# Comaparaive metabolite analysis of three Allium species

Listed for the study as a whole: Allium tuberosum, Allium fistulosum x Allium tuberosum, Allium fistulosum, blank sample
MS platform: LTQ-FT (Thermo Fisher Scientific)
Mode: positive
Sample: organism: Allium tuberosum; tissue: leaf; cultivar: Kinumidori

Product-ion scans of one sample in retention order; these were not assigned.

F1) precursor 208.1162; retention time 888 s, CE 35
193.059 (100)
162.036 (96)
190.088 (81)
191.994 (70)
166.980 (53)
138.047 (41)
152.111 (36)
184.825 (36)
198.890 (32)
187.216 (25)
151.178 (18)
180.082 (17)
193.930 (15)
163.060 (15)
191.016 (14)
200.048 (12)
164.148 (12)
166.209 (11)
132.965 (7)
149.189 (7)
148.139 (6)
89.049 (6)

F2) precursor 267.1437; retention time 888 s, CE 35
250.999 (100)
221.036 (64)
251.991 (56)
249.060 (43)
239.031 (20)
222.990 (13)
120.133 (10)
249.977 (7)
105.127 (5)
240.070 (5)
177.070 (5)
252.983 (5)

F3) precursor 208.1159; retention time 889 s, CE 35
193.047 (100)
162.027 (73)
192.075 (54)
190.060 (52)
167.082 (32)
138.143 (27)
152.175 (26)
184.852 (24)
180.093 (16)
198.840 (15)
163.130 (14)
134.082 (10)
193.984 (10)
190.985 (8)
176.070 (8)
149.117 (8)
164.074 (8)
199.880 (6)
166.054 (6)
145.119 (5)
124.158 (4)
178.161 (4)

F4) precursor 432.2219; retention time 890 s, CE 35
166.090 (100)
414.297 (21)
368.099 (13)
385.952 (10)
326.215 (7)
413.370 (6)
267.231 (4)

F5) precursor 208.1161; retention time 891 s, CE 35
193.056 (100)
162.134 (86)
190.110 (57)
192.052 (44)
167.079 (35)
184.777 (20)
152.154 (19)
187.138 (16)
180.149 (13)
166.144 (12)
199.783 (9)
146.139 (8)
163.103 (8)
149.081 (7)
194.156 (7)
176.089 (7)
134.051 (6)
151.135 (6)
179.221 (6)
164.157 (6)
191.083 (5)
133.110 (4)

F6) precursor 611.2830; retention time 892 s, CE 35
398.292 (100)
449.265 (93)
397.283 (44)
448.245 (40)
578.245 (33)
450.232 (17)
399.267 (15)
437.179 (14)
195.102 (12)
366.322 (11)
369.256 (9)
579.232 (8)
368.346 (6)
365.196 (6)
436.163 (5)
196.157 (5)
236.104 (5)
593.225 (5)

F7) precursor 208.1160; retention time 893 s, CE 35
193.090 (100)
162.104 (87)
190.095 (69)
192.065 (63)
138.077 (41)
167.070 (39)
187.214 (30)
184.874 (24)
180.058 (13)
194.055 (11)
149.039 (11)
191.072 (10)
146.179 (10)
134.173 (9)
145.017 (9)
195.868 (8)
200.077 (7)
133.079 (7)
176.124 (6)
183.985 (5)
172.099 (4)

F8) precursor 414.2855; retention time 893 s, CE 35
249.141 (100)
396.005 (57)
345.988 (53)
166.150 (33)
367.999 (14)
340.674 (11)
326.190 (9)
372.945 (9)
326.934 (8)
325.075 (8)
370.081 (7)
172.972 (7)
216.018 (5)
368.846 (5)
324.023 (5)
382.013 (5)
285.235 (4)
229.196 (4)

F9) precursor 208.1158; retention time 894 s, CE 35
193.084 (100)
162.173 (97)
192.066 (90)
166.909 (72)
190.043 (67)
184.790 (54)
187.115 (46)
152.155 (39)
191.177 (22)
195.987 (22)
151.043 (20)
134.110 (18)
146.086 (16)
194.038 (15)
195.073 (13)
165.999 (13)
199.949 (12)
164.070 (12)
88.985 (12)
176.069 (9)
163.207 (9)
145.032 (9)

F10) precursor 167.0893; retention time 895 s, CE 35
121.133 (100)
120.213 (18)
150.033 (5)

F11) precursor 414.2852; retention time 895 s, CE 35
249.067 (100)
346.011 (44)
396.045 (34)
166.162 (29)
367.974 (12)
326.272 (10)
378.141 (8)
173.103 (7)
327.005 (6)
234.295 (5)
252.123 (5)
397.196 (4)
189.160 (4)

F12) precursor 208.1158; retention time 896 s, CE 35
190.095 (100)
192.090 (98)
193.105 (79)
166.919 (78)
162.065 (70)
191.100 (60)
152.183 (55)
138.175 (50)
198.959 (42)
180.077 (39)
185.126 (29)
199.944 (28)
187.022 (27)
134.112 (21)
165.986 (18)
149.110 (16)
132.937 (14)
164.079 (12)
176.111 (12)
146.146 (11)
195.877 (9)
163.190 (9)

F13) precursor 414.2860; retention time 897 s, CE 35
249.154 (100)
345.866 (55)
395.942 (47)
166.196 (39)
367.797 (23)
173.134 (12)
405.391 (9)
325.322 (9)
326.227 (9)
397.039 (9)
252.153 (8)
327.181 (8)
357.093 (7)
398.353 (7)
350.255 (6)
324.064 (6)
351.249 (5)
386.152 (5)
378.058 (5)
311.883 (5)
293.312 (4)
372.959 (4)

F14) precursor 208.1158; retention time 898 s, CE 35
192.053 (100)
190.051 (69)
166.945 (65)
138.163 (54)
180.137 (47)
193.098 (47)
185.128 (38)
162.202 (34)
152.119 (33)
199.824 (26)
186.962 (25)
151.161 (25)
176.069 (19)
190.985 (19)
199.218 (17)
165.916 (17)
149.136 (16)
134.116 (15)
194.002 (12)
179.143 (11)
178.212 (11)
164.043 (8)

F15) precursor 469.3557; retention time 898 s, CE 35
450.977 (100)
307.128 (42)
451.959 (24)
335.240 (19)
454.096 (18)
443.956 (17)
461.440 (17)
417.684 (14)
423.075 (14)
459.941 (14)
351.166 (13)
387.702 (12)
411.116 (12)
331.181 (11)
434.912 (11)
433.099 (11)
321.165 (11)
452.958 (11)
352.691 (10)
322.043 (9)
395.972 (9)
424.054 (9)

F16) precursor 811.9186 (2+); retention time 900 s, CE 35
736.783 (100)
737.505 (48)
680.236 (45)
788.580 (25)
1165.547 (19)
681.028 (18)
723.015 (18)
666.570 (12)
793.711 (10)
1222.619 (10)
1164.528 (9)
1166.544 (6)
1066.559 (6)
1065.628 (5)
802.510 (4)
801.875 (4)

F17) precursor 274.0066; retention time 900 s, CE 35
246.174 (100)
256.208 (90)
228.146 (69)
233.045 (47)
230.003 (34)
232.193 (29)
203.228 (28)
264.936 (24)
201.068 (22)
265.831 (20)
225.118 (20)
202.057 (19)
186.073 (17)
258.014 (17)
233.873 (15)
185.022 (15)
259.059 (13)
132.981 (13)
227.216 (12)
216.951 (11)
231.273 (11)
191.168 (11)

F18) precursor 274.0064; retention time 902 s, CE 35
256.093 (100)
255.223 (70)
246.080 (50)
228.071 (50)
257.253 (40)
217.179 (34)
230.166 (28)
253.100 (24)
215.989 (21)
253.802 (20)
172.054 (19)
265.329 (19)
210.099 (18)
245.089 (17)
190.108 (15)
214.133 (14)
213.111 (14)
176.983 (12)
258.278 (11)
232.789 (11)
109.119 (10)
218.035 (10)

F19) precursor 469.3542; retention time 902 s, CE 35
450.986 (100)
335.110 (69)
307.099 (59)
427.779 (53)
437.260 (36)
422.983 (31)
425.519 (29)
353.089 (28)
379.318 (27)
452.007 (26)
412.406 (23)
460.323 (22)
332.997 (22)
433.050 (22)
340.032 (21)
381.154 (21)
453.535 (19)
415.797 (19)
406.917 (18)
206.989 (16)
279.136 (14)
408.799 (14)

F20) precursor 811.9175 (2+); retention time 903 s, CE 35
736.993 (100)
680.542 (39)
788.555 (17)
1165.550 (14)
666.196 (10)
679.930 (9)
722.850 (8)
737.968 (8)
793.619 (8)
802.276 (7)
1222.588 (7)
681.510 (6)
1066.505 (6)
1164.519 (5)
666.994 (5)
1166.549 (5)
728.100 (4)

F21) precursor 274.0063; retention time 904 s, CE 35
256.114 (100)
255.206 (61)
216.094 (41)
228.097 (38)
246.085 (37)
171.836 (33)
264.729 (29)
175.099 (27)
210.194 (25)
226.040 (20)
203.117 (15)
251.200 (15)
253.018 (14)
214.192 (10)
257.077 (10)
200.202 (9)
232.151 (9)
230.023 (9)
216.973 (9)
107.143 (8)
233.063 (8)
233.905 (8)

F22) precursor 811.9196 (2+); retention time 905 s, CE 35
736.778 (100)
680.426 (69)
737.525 (48)
788.557 (29)
1165.538 (17)
723.003 (17)
666.194 (11)
793.665 (11)
802.136 (9)
1222.585 (8)
1166.626 (8)
1066.567 (7)
681.482 (7)
1164.558 (7)
728.726 (7)
667.079 (5)
1065.596 (4)

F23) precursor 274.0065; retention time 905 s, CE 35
246.007 (100)
256.166 (49)
172.043 (44)
226.128 (41)
216.069 (39)
255.312 (33)
228.143 (32)
231.005 (27)
218.208 (25)
201.868 (24)
232.916 (22)
253.220 (22)
216.970 (18)
210.088 (17)
170.062 (15)
243.988 (15)
229.984 (14)
185.043 (12)
257.295 (11)
163.197 (11)
250.964 (10)
224.152 (10)

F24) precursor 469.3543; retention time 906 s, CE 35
451.057 (100)
335.125 (70)
381.966 (64)
307.069 (38)
290.161 (28)
353.014 (27)
428.058 (26)
452.092 (25)
454.728 (21)
445.965 (20)
424.500 (18)
433.010 (18)
295.236 (17)
280.864 (16)
321.913 (16)
363.052 (14)
304.188 (12)
422.812 (11)
406.917 (11)
425.325 (10)
404.376 (9)
315.092 (9)

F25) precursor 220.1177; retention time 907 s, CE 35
202.076 (100)
90.085 (39)
184.153 (26)
116.031 (5)
174.133 (4)

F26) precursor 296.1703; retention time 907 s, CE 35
250.035 (100)
278.044 (67)
255.051 (31)
288.278 (25)
251.078 (25)
182.096 (23)
223.155 (23)
279.236 (21)
287.194 (17)
218.167 (13)
267.934 (12)
121.165 (12)
222.064 (11)
271.898 (9)
252.815 (9)
258.101 (9)
254.078 (8)
120.107 (8)
117.155 (8)
240.146 (8)
149.019 (8)
188.070 (7)

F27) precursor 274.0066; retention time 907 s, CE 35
256.196 (100)
216.078 (85)
226.137 (73)
255.320 (68)
246.180 (57)
227.972 (42)
232.993 (37)
265.166 (32)
257.129 (32)
258.184 (23)
244.294 (20)
172.054 (20)
185.157 (16)
230.186 (16)
149.190 (14)
217.051 (12)
232.265 (12)
214.033 (11)
200.054 (11)
253.105 (10)
187.155 (10)
189.158 (10)

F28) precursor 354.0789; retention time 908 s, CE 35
225.018 (100)
207.989 (13)
278.981 (10)
177.136 (8)

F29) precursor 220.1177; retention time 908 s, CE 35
202.096 (100)
90.068 (39)
184.069 (26)
116.111 (4)

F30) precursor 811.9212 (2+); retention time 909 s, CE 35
736.957 (100)
680.563 (40)
1165.506 (14)
723.049 (11)
788.358 (11)
666.283 (9)
679.841 (9)
789.118 (9)
793.769 (8)
1222.580 (7)
1066.480 (7)
737.995 (6)
1164.494 (6)
802.627 (5)
681.511 (4)

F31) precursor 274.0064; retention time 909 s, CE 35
256.082 (100)
216.074 (76)
226.114 (62)
243.882 (50)
232.748 (26)
172.092 (26)
230.172 (25)
228.116 (25)
246.154 (25)
264.977 (21)
259.106 (20)
253.878 (15)
202.173 (14)
203.184 (13)
233.811 (13)
257.136 (13)
214.039 (12)
238.029 (11)
170.059 (11)
198.254 (10)
144.979 (8)
189.218 (8)

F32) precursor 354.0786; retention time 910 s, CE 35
225.044 (100)
207.904 (12)
279.016 (10)
177.110 (8)

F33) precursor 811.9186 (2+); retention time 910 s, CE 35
736.811 (100)
680.248 (44)
737.513 (41)
788.564 (23)
681.027 (18)
1165.567 (16)
666.240 (13)
722.905 (13)
794.059 (11)
1164.597 (10)
1066.500 (8)
802.212 (8)
728.203 (7)
1222.570 (7)
1166.606 (6)
667.071 (5)
793.260 (4)
1065.505 (4)
995.566 (4)

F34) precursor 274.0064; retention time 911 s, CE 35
256.160 (100)
216.091 (69)
226.094 (68)
264.858 (43)
246.158 (40)
244.004 (32)
172.059 (30)
214.036 (30)
229.188 (29)
228.228 (24)
237.906 (22)
201.168 (18)
233.148 (16)
231.205 (15)
245.162 (14)
201.996 (13)
212.244 (13)
215.072 (12)
253.280 (12)
232.179 (10)
199.969 (10)
210.042 (10)

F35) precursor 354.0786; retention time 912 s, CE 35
225.030 (100)
279.065 (12)
208.013 (11)
177.135 (7)

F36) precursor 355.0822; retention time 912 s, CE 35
226.063 (100)
225.068 (91)
280.113 (14)
208.878 (12)
207.934 (11)
177.048 (8)
178.039 (6)
279.017 (5)
130.100 (4)

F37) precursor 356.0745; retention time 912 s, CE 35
227.053 (100)
226.067 (64)
225.017 (45)
210.060 (13)
281.136 (11)
280.070 (8)
209.043 (7)
177.090 (7)
208.009 (5)

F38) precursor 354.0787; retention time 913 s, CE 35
225.033 (100)
207.991 (12)
279.138 (10)
177.051 (8)

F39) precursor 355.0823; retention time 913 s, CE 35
225.067 (100)
226.052 (56)
207.982 (12)
280.057 (8)
177.049 (8)
208.944 (7)
279.097 (6)
178.116 (4)

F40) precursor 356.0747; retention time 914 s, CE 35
226.972 (100)
226.007 (46)
225.040 (36)
281.063 (12)
209.976 (10)
177.053 (7)
280.013 (6)
209.015 (5)
207.969 (5)
130.117 (4)
179.165 (4)

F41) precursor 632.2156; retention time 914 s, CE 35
558.655 (100)
559.457 (16)
619.135 (14)
515.796 (7)
564.447 (7)
597.006 (7)
613.099 (6)
606.028 (6)
538.126 (5)
407.433 (5)
614.159 (5)
599.340 (5)
616.421 (5)
622.400 (5)
486.200 (4)
596.223 (4)

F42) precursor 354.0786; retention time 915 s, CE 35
225.092 (100)
208.004 (12)
279.033 (10)
177.076 (8)

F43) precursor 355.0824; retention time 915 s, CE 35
225.058 (100)
226.038 (76)
207.951 (12)
280.116 (11)
209.071 (9)
177.078 (8)
279.077 (7)
178.157 (5)

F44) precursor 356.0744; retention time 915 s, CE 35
226.988 (100)
225.998 (33)
224.999 (27)
280.974 (11)
210.033 (10)
177.030 (5)
279.986 (5)
130.158 (4)
179.141 (4)

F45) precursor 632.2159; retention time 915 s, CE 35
558.689 (100)
614.026 (21)
559.453 (9)
502.089 (8)

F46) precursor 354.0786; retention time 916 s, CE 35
224.998 (100)
207.933 (11)
279.089 (11)
177.131 (7)

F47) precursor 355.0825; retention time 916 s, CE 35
225.018 (100)
226.006 (57)
207.959 (10)
280.023 (8)
177.055 (8)
279.006 (7)
208.985 (6)

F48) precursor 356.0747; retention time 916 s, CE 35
226.970 (100)
225.988 (36)
224.995 (29)
210.034 (10)
281.001 (9)
177.073 (5)
209.063 (5)
280.017 (5)

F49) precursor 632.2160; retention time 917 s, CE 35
558.636 (100)
559.331 (5)
613.591 (4)
596.275 (4)

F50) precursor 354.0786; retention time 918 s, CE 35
225.020 (100)
207.924 (12)
279.049 (10)
177.032 (8)

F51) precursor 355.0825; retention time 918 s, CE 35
225.054 (100)
226.036 (92)
280.152 (14)
209.053 (11)
207.963 (10)
177.077 (8)
279.054 (5)
178.137 (5)
336.939 (5)
130.062 (4)

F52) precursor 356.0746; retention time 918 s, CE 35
227.058 (100)
226.124 (33)
225.043 (29)
209.984 (11)
281.031 (11)
177.060 (7)
209.121 (5)
179.102 (4)
280.126 (4)

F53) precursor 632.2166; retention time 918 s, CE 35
558.599 (100)
559.421 (11)
596.250 (7)
614.228 (7)
539.736 (5)
613.456 (4)

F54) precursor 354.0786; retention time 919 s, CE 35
224.979 (100)
207.952 (12)
279.094 (10)
177.023 (7)

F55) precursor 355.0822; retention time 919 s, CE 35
225.053 (100)
226.067 (72)
207.949 (12)
280.041 (10)
177.071 (8)
208.893 (7)
279.101 (7)
130.154 (4)
178.097 (4)

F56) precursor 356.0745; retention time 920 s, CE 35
226.998 (100)
226.019 (42)
225.001 (35)
281.033 (12)
209.981 (11)
177.117 (7)
280.086 (5)
179.133 (5)
209.009 (4)

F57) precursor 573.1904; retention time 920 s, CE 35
406.888 (100)
554.896 (60)
480.964 (32)
362.931 (16)
314.862 (11)
298.066 (9)
537.099 (9)
457.028 (8)
354.093 (8)
484.098 (7)
444.252 (6)
381.061 (5)
529.176 (5)
543.716 (5)

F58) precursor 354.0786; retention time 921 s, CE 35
225.027 (100)
279.068 (10)
207.953 (10)
177.086 (7)

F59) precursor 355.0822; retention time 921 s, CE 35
225.017 (100)
225.995 (77)
207.916 (13)
279.998 (10)
177.041 (9)
208.928 (7)
278.991 (7)

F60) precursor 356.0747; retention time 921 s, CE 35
226.985 (100)
226.011 (41)
225.084 (36)
209.957 (12)
281.093 (11)
177.134 (7)
130.136 (5)
280.051 (5)
179.068 (4)
209.014 (4)
207.975 (4)

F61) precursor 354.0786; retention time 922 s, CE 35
225.021 (100)
207.919 (12)
279.096 (11)
177.099 (8)

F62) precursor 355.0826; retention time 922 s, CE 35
225.062 (100)
226.028 (61)
207.961 (13)
280.052 (8)
279.051 (8)
177.062 (7)
208.928 (6)
178.049 (4)

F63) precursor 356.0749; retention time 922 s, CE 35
226.988 (100)
226.005 (37)
225.058 (32)
210.043 (10)
280.980 (9)
177.003 (6)
280.019 (5)
209.033 (5)
